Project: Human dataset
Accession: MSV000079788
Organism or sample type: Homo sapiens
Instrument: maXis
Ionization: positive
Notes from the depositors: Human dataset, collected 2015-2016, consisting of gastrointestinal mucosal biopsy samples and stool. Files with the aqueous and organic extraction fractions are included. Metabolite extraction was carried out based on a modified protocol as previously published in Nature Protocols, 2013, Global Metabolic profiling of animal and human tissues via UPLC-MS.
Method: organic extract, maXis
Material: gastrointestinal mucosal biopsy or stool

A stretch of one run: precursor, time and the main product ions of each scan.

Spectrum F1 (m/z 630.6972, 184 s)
ABUNDANT: 133.0853 177.1108 102.0666 146.0930 221.1355 168.1034 144.0789 | LESS ABUNDANT: 188.0977 166.0902 232.1289 155.0988 628.6657 265.1628 569.3079

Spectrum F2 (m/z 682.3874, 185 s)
ABUNDANT: 133.0817 177.1060 102.0641 | LESS ABUNDANT: 124.0765 155.0934 144.0715 146.0885 166.0841 221.1324 | LOW ABUNDANCE: 134.0851 131.0661 188.0960 117.0899 168.0997

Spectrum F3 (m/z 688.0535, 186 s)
ABUNDANT: 133.0810 177.1072 102.0642 144.0716 166.0845 323.1340 124.0771 188.0965 155.0947 146.0895 221.1293 602.0030 | LESS ABUNDANT: 168.0959 210.1084

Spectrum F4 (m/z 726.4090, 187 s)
ABUNDANT: 133.0808 177.1048 155.0922 124.0755 102.0634 144.0715 221.1298 146.0896 | LESS ABUNDANT: 188.0976 166.0839 210.1059 165.0772 199.1172 265.1593

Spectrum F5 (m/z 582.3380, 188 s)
ABUNDANT: 133.0833 177.1087 102.0650 124.0775 146.0897 144.0736 | LESS ABUNDANT: 221.1313 166.0855 138.0294 155.0947 168.1038 188.0973 134.0853 117.0890

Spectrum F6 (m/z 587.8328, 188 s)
ABUNDANT: 133.0829 102.0648 177.1082 124.0777 | LESS ABUNDANT: 144.0737 146.0904 155.0951 221.1339 166.0860 | LOW ABUNDANCE: 188.0982 168.1024 134.0857 558.0048 111.0695

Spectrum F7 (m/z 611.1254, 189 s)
ABUNDANT: 133.0876 177.1140 102.0685 124.0818 | LESS ABUNDANT: 146.0948 155.1007 221.1404 144.0783 134.0894 | LOW ABUNDANCE: 166.0917 168.1093 159.1030 117.0929 175.0965

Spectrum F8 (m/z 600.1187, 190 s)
ABUNDANT: 133.0873 177.1147 124.0823 102.0684 | LESS ABUNDANT: 146.0940 221.1417 155.1005 144.0782 134.0905 131.0691 111.0729 | LOW ABUNDANCE: 168.1085 147.0411 178.1170

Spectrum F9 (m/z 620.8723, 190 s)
ABUNDANT: 540.0119 133.0873 102.0684 477.9945 | LESS ABUNDANT: 177.1138 558.0227 124.0824 475.9989 393.9758 455.9911 146.0946 413.9821 415.9759 155.0997

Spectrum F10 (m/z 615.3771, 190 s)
ABUNDANT: 133.0872 177.1139 144.0775 124.0817 102.0675 | LESS ABUNDANT: 146.0945 166.0917 221.1388 155.1001 204.0749 138.0338 178.1188 134.0916 | LOW ABUNDANCE: 168.1089

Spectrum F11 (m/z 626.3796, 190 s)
ABUNDANT: 623.0394 133.0871 177.1137 624.0401 124.0820 102.0682 | LESS ABUNDANT: 144.0779 166.0920 146.0947 221.1405 541.0132 168.1100 | LOW ABUNDANCE: 134.0888 131.0699

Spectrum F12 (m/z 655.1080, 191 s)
ABUNDANT: 133.0791 124.0741 102.0622 177.1028 | LESS ABUNDANT: 146.0858 155.0905 144.0689 221.1271 166.0806 | LOW ABUNDANCE: 168.0983 117.0846 175.0871 131.0620 188.0936

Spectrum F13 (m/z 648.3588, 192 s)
ABUNDANT: 133.0787 177.1030 124.0736 102.0618 144.0694 | LESS ABUNDANT: 166.0813 146.0866 155.0896 138.0252 221.1270 188.0927 168.0980 182.0473 349.1621

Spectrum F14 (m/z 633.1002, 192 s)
ABUNDANT: 133.0791 177.1033 102.0609 124.0748 146.0863 | LESS ABUNDANT: 182.0488 138.0271 155.0894 117.0844 178.1016 240.0972 131.0609 | LOW ABUNDANCE: 175.0821 144.0715

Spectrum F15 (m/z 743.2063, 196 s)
ABUNDANT: 133.0874 177.1136 102.0685 124.0817 146.0953 | LESS ABUNDANT: 155.1009 221.1407 131.0713 | LOW ABUNDANCE: 117.0917 168.1088 199.1263 144.0780 175.0960 134.0897

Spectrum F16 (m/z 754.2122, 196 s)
ABUNDANT: 133.0870 177.1137 102.0683 124.0819 146.0948 | LESS ABUNDANT: 155.1001 221.1402 | LOW ABUNDANCE: 168.1077 134.0906 175.0971 131.0712 199.1268 117.0922 178.1173

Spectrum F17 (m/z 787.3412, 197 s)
ABUNDANT: 133.1058 177.1387 124.0991 102.0828 | LESS ABUNDANT: 146.1153 155.1221 221.1712 | LOW ABUNDANCE: 168.1315 117.1085 175.1216 199.1542 144.0979 134.1091 166.1141

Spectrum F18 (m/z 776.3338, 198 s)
ABUNDANT: 133.1056 177.1386 124.0983 102.0827 146.1149 | LESS ABUNDANT: 155.1217 221.1709 | LOW ABUNDANCE: 168.1316 134.1088 117.1074 175.1220 131.0900 144.0973 113.0754

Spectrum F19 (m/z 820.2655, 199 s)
ABUNDANT: 133.0893 177.1165 124.0836 102.0699 | LESS ABUNDANT: 146.0969 155.1026 221.1436 | LOW ABUNDANCE: 175.1000 168.1104 199.1300 134.0925 131.0727 117.0934 144.0800

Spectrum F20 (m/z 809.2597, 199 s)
ABUNDANT: 133.0895 177.1162 124.0835 146.0969 102.0698 | LESS ABUNDANT: 155.1030 168.1106 221.1434 131.0720 199.1299 | LOW ABUNDANCE: 175.0991 117.0937 144.0796 166.0933

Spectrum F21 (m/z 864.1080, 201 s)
ABUNDANT: 133.0609 177.0787 102.0480 124.0572 146.0661 | LESS ABUNDANT: 155.0692 221.0970 168.0748 | LOW ABUNDANCE: 175.0629 117.0689 199.0899 144.0499 113.0389 134.0633

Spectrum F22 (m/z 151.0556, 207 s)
ABUNDANT: 105.0566 91.0422 103.0414 107.0715 | LESS ABUNDANT: 133.0474 106.0601 | LOW ABUNDANCE: 104.0450 134.0490 108.0738 111.0864 149.0429 92.0455 123.0640 90.9821

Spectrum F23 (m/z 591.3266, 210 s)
ABUNDANT: 133.0788 102.0617 177.1019 146.0851 124.0739 144.0687 | LESS ABUNDANT: 160.0364 166.0800 114.0843 221.1274 196.0761 137.0545 174.0641 262.1121

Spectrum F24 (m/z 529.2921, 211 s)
ABUNDANT: 133.0797 160.0368 102.0625 | LESS ABUNDANT: 188.0912 177.1028 179.0366 139.0287 207.0447 365.1327 135.0221 196.0749 145.0098 277.0793 123.0738

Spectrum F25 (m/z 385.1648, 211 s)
ABUNDANT: 255.1078 179.0941 121.0573 123.0346 183.0540 385.1682 164.0704 181.0762 | LESS ABUNDANT: 179.0580 225.0637 243.0458 165.0415 137.0500 123.0711

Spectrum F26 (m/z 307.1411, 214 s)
ABUNDANT: 179.1015 137.0558 | LESS ABUNDANT: 123.0409 121.0603 191.8717 137.0894 124.1097 123.0782 164.0772 161.0894 180.1061 211.9910 139.0015 151.0679

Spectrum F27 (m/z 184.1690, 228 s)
ABUNDANT: 184.1670 114.0904 97.9675 | LESS ABUNDANT: 166.1612 156.8864 98.9607 154.1250 126.9672 96.0777 142.0827 118.9444 141.9335 | LOW ABUNDANCE: 125.0965 128.9634

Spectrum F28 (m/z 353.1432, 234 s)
ABUNDANT: 353.1435 262.0921 | LESS ABUNDANT: 351.2066 285.1560 114.0890 133.0609 108.0106 277.1409 294.0801 135.1131 196.1137 198.0923 188.9810 236.0620

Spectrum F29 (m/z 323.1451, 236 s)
ABUNDANT: 279.0923 201.0465 | LESS ABUNDANT: 280.0891 193.0821 121.0622 206.0255 219.0580 163.1118 321.1962 225.0430 | LOW ABUNDANCE: 151.0069 313.2009 172.0166 220.9999

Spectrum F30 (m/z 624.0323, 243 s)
ABUNDANT: 622.0286 | LESS ABUNDANT: 540.0046 | LOW ABUNDANCE: 477.9876 558.0145 475.9921 393.9698 455.9859 624.0316 415.9719 331.9524 413.9747 351.9573 541.0074 269.9362

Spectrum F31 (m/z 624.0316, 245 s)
ABUNDANT: 622.0288 | LESS ABUNDANT: 540.0040 | LOW ABUNDANCE: 477.9879 558.0142 475.9918 393.9694 455.9863 624.0309 541.0070 413.9752 331.9526 415.9706 351.9595

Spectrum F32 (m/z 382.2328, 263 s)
ABUNDANT: 210.2192 | LESS ABUNDANT: 228.2301 308.1978 211.2241 133.0614 267.0060 195.9912 251.1257 269.0823 293.1451 227.9390 155.9741 165.9702 133.1023

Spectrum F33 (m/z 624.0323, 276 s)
ABUNDANT: 622.0288 | LESS ABUNDANT: 540.0049 | LOW ABUNDANCE: 477.9877 558.0154 393.9696 475.9913 455.9857 415.9707 624.0326 413.9762 331.9533 541.0068 289.9424 351.9580

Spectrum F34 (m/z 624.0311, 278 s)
ABUNDANT: 622.0287 | LESS ABUNDANT: 540.0043 | LOW ABUNDANCE: 477.9874 558.0147 393.9688 475.9924 455.9859 413.9753 415.9706 624.0320 331.9528 541.0056 351.9591

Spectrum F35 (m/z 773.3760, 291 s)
ABUNDANT: 331.1301 387.1913 | LESS ABUNDANT: 388.1937 332.1326 175.0142 | LOW ABUNDANCE: 275.0647 333.1349 231.0758 389.1923 332.2050 409.1705 385.1996 246.0299 181.9242

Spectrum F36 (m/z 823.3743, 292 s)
ABUNDANT: 437.1917 438.1920 | LESS ABUNDANT: 576.3903 373.0980 405.2747 536.7837 627.3299 220.0111 567.1523 333.1492 124.0848 621.9247 187.9849 288.1546

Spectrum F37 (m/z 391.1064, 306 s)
ABUNDANT: 335.0556 291.0669 292.0692 | LESS ABUNDANT: 224.0308 217.1204 333.0575 149.0195 336.0569 233.1502 289.0755 261.0469 140.9969 307.0210 248.0549

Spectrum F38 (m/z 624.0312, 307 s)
ABUNDANT: 622.0281 | LESS ABUNDANT: 540.0041 | LOW ABUNDANCE: 477.9884 558.0146 393.9690 475.9907 455.9850 624.0303 541.0070 415.9713 413.9747 331.9520 351.9584 289.9430

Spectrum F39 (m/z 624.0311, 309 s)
ABUNDANT: 622.0286 | LESS ABUNDANT: 540.0045 | LOW ABUNDANCE: 477.9864 558.0139 393.9695 475.9925 624.0319 455.9857 413.9753 331.9529 415.9709 541.0056 289.9415 351.9582

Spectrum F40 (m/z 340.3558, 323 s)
ABUNDANT: 340.3539 | LESS ABUNDANT: 200.2005 | LOW ABUNDANCE: 186.2216 220.2235 103.9568 192.9614 112.0556 168.9722 187.2236 276.8790 131.9741 293.8549 184.2090 155.0767

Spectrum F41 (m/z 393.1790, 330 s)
ABUNDANT: 393.1799 | LOW ABUNDANCE: 177.0031 373.9547 176.9740 327.1441 240.8319 259.1681 133.0885 337.2025 240.9183 240.1321 135.0449 255.0786 261.1302

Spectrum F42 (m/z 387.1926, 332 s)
ABUNDANT: 287.1410 387.1918 231.0756 213.0654 | LESS ABUNDANT: 269.1269 175.0150 288.1412 331.1243 243.0550 97.0703 227.9809 262.1817 301.1403 173.0035

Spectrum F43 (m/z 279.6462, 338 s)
ABUNDANT: 184.0723 162.9460 136.9316 104.1056 | LESS ABUNDANT: 124.9992 192.9561 118.9210 180.9558 210.9695 112.9918 135.9203 198.9660 185.0798 208.0011

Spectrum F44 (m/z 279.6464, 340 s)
ABUNDANT: 184.0728 162.9464 136.9309 104.1055 180.9552 | LESS ABUNDANT: 192.9586 154.9399 166.0630 124.9986 228.9781 112.9906 198.9651 181.9663 244.0230

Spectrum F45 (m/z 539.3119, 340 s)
ABUNDANT: 483.2464 104.1070 | LESS ABUNDANT: 184.0712 146.9790 502.3290 484.2478 337.2735 337.1977 163.0156 377.9595 125.0011 167.0424 445.3189 439.2135

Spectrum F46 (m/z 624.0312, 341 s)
ABUNDANT: 622.0283 | LESS ABUNDANT: 540.0048 | LOW ABUNDANCE: 477.9874 558.0137 393.9698 475.9919 455.9855 624.0309 415.9703 413.9749 331.9524 541.0067 351.9579 289.9428

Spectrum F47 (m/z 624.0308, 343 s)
ABUNDANT: 622.0281 | LESS ABUNDANT: 540.0043 | LOW ABUNDANCE: 477.9872 558.0147 393.9685 475.9908 624.0302 455.9867 413.9752 541.0070 331.9524 415.9691 351.9583 353.9546

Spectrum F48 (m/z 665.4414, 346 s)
ABUNDANT: 622.0244 665.4426 | LESS ABUNDANT: 623.0326 540.0057 | LOW ABUNDANCE: 475.9842 184.0687 477.9828 395.9768 217.1563 201.0662 415.9758 136.0795 271.1437 505.2191

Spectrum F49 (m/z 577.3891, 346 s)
ABUNDANT: 577.3893 | LOW ABUNDANCE: 184.0718 155.0940 554.9980 273.8213 370.0443 256.0893 173.0533 359.2115 520.3455 250.0056 299.9549 363.0418 446.1832

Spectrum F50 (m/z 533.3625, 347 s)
ABUNDANT: 533.3628 | LOW ABUNDANCE: 495.1787 147.1153 449.1850 531.1749 393.1768 105.0684 123.0418 318.1276 510.2335 146.1033 221.1217 107.0685 158.1713

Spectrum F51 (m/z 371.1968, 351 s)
ABUNDANT: 175.0149 315.1347 | LESS ABUNDANT: 259.0735 231.0759 | LOW ABUNDANCE: 176.0170 316.1380 229.0647 183.0438 355.9557 147.1163 260.0811 124.0879 109.1062 297.1203

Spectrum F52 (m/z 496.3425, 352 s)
ABUNDANT: 184.0748 | LESS ABUNDANT: 104.1073 496.3417 | LOW ABUNDANCE: 125.0004 185.0773 313.2744 478.3306 258.1108 166.0629 105.1104

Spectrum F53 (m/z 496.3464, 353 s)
ABUNDANT: 184.0767 104.1081 | LESS ABUNDANT: 496.3435 125.0008 185.0774 313.2748 478.3306 | LOW ABUNDANCE: 166.0633 258.1110 105.1105 186.0785 479.3344 314.2779 163.0153

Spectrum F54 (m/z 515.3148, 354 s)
ABUNDANT: 459.2494 104.1069 | LESS ABUNDANT: 313.2738 146.9816 | LOW ABUNDANCE: 460.2538 478.3286 184.0730 162.9464 449.1982 515.3150 180.9579 415.2218 314.2776 485.7778

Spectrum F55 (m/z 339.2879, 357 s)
ABUNDANT: 155.1413 | LESS ABUNDANT: 186.2210 169.9011 97.9708 200.0276 190.0758 285.9624 136.9296 207.8708 197.1284 113.9638 181.9859 118.9944 169.8649

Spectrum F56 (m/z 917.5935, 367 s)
ABUNDANT: 339.2878 480.3062 438.2968 | LESS ABUNDANT: 481.3101 266.2831 462.2946 439.2990 340.2904 284.2954 216.0617 308.2936 420.2838 | LOW ABUNDANCE: 463.2971 482.3105

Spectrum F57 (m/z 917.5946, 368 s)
ABUNDANT: 480.3071 339.2862 438.2931 | LESS ABUNDANT: 481.3107 340.2900 462.2981 420.2831 104.1067 308.2911 419.2533 284.2938 522.3574 523.3474 | LOW ABUNDANCE: 266.2822

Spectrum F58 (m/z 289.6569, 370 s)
ABUNDANT: 237.9914 196.9278 256.0009 184.0715 252.9534 214.9387 240.0974 206.9235 | LESS ABUNDANT: 170.9122 124.9986 181.0244 269.0074 166.0608 199.9350

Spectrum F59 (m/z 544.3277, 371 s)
ABUNDANT: 485.2552 | LESS ABUNDANT: 486.2573 104.1049 146.9788 339.2832 544.3274 | LOW ABUNDANCE: 504.3362 340.2855 487.2604 184.0697 441.2272 105.1086 505.3397 240.0959

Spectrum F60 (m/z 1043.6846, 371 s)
ABUNDANT: 522.3467 | LESS ABUNDANT: 523.3497 184.0704 104.1051 1043.6840 | LOW ABUNDANCE: 504.3349 524.3518 505.3397 185.0737 625.4433 536.3593 258.1060
